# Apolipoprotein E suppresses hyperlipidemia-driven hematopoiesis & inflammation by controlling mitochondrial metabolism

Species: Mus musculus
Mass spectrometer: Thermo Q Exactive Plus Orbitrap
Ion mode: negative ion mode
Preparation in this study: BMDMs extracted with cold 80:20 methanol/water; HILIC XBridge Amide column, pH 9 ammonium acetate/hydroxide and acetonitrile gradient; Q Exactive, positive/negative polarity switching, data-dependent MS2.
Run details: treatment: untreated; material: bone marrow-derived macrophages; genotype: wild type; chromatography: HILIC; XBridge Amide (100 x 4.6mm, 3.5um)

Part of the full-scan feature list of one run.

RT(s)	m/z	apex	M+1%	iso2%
353	322.955	5.3e5	-	-
353	116.026	1.4e5	-	-
353	318.986	9.6e4	-	-
353	173.111	8.0e4	-	-
353	120.057	5.4e4	-	-
353	400.933	4.6e4	-	-
353	373.015	4.5e4	-	-
355	209.046	3.4e5	-	-
355	165.056	1.9e5	-	-
355	171.030	1.6e5	-	-
355	216.954	1.5e5	-	-
355	320.984	9.8e4	-	-
355	232.164	7.8e4	-	-
355	285.208	7.7e4	-	-
355	234.920	5.7e4	-	-
357	217.145	4.0e5	-	-
357	125.061	2.7e5	-	-
357	112.986	2.5e5	-	-
357	294.932	1.8e5	-	-
357	123.012	8.7e4	-	-
357	215.825	7.6e4	-	-
357	99.082	7.1e4	-	-
357	253.072	6.1e4	-	-
357	279.101	6.0e4	-	-
357	401.163	5.7e4	-	-
357	299.150	5.5e4	-	-
357	201.150	4.9e4	-	-
357	393.214	4.6e4	-	-
358	291.145	1.0e6	16	-
358	114.936	4.8e5	-	-
358	296.930	1.7e5	-	-
358	213.826	1.4e5	-	-
358	140.987	1.4e5	-	-
358	124.002	8.8e4	-	-
358	444.053	8.5e4	-	-
358	346.016	8.3e4	-	-
358	123.045	8.1e4	-	-
358	181.087	7.0e4	-	-
358	442.054	6.9e4	-	-
358	225.075	6.1e4	-	-
358	323.044	5.8e4	-	-
358	307.019	5.6e4	-	-
358	247.075	5.3e4	-	-
360	357.156	6.5e5	21	-
360	179.035	6.3e5	-	-
360	243.124	3.5e5	-	-
360	183.139	1.1e5	-	-
360	211.827	8.2e4	-	-
360	269.140	8.1e4	-	-
360	329.161	7.2e4	-	-
362	119.947	3.2e5	-	-
362	229.108	2.8e5	-	-
362	214.145	1.1e5	-	-
362	232.979	1.1e5	-	-
362	170.091	1.0e5	-	-
362	315.145	5.4e4	-	-
362	287.995	5.1e4	-	-
362	361.188	4.4e4	-	-
364	217.072	9.2e5	10	-
364	173.082	9.0e5	9	-
364	217.108	8.8e5	13	-
364	201.077	8.1e5	14	-
364	189.077	8.0e5	-	-
364	126.056	6.9e5	-	-
364	193.087	5.9e5	-	-
364	219.124	5.6e5	12	-
364	231.088	5.2e5	12	-
364	192.067	5.1e5	-	-
364	191.093	4.0e5	-	-
364	163.019	2.7e5	-	-
364	245.103	2.6e5	-	-
364	213.077	2.5e5	-	-
364	247.119	2.4e5	-	-
364	185.046	2.1e5	-	-
364	190.117	2.0e5	-	-
364	289.130	2.0e5	-	-
364	199.062	2.0e5	-	-
364	261.098	1.4e5	-	-
364	263.150	1.3e5	-	-
364	342.079	1.3e5	-	-
364	275.150	1.3e5	-	-
364	277.130	1.2e5	-	-
364	263.114	1.1e5	-	-
364	273.098	9.5e4	-	-
364	249.098	9.3e4	-	-
364	186.078	9.1e4	-	-
364	215.057	8.8e4	-	-
364	261.171	8.7e4	-	-
364	400.103	8.5e4	-	-
364	136.008	8.5e4	-	-
364	333.192	4.8e4	-	-
364	176.981	4.7e4	-	-
365	203.129	8.6e5	-	-
365	173.046	7.1e5	8	-
365	250.982	7.1e5	-	-
365	275.036	4.2e5	-	-
365	233.140	2.3e5	-	-
365	398.105	2.2e5	-	-
365	229.072	1.7e5	-	-
365	277.033	1.7e5	-	-
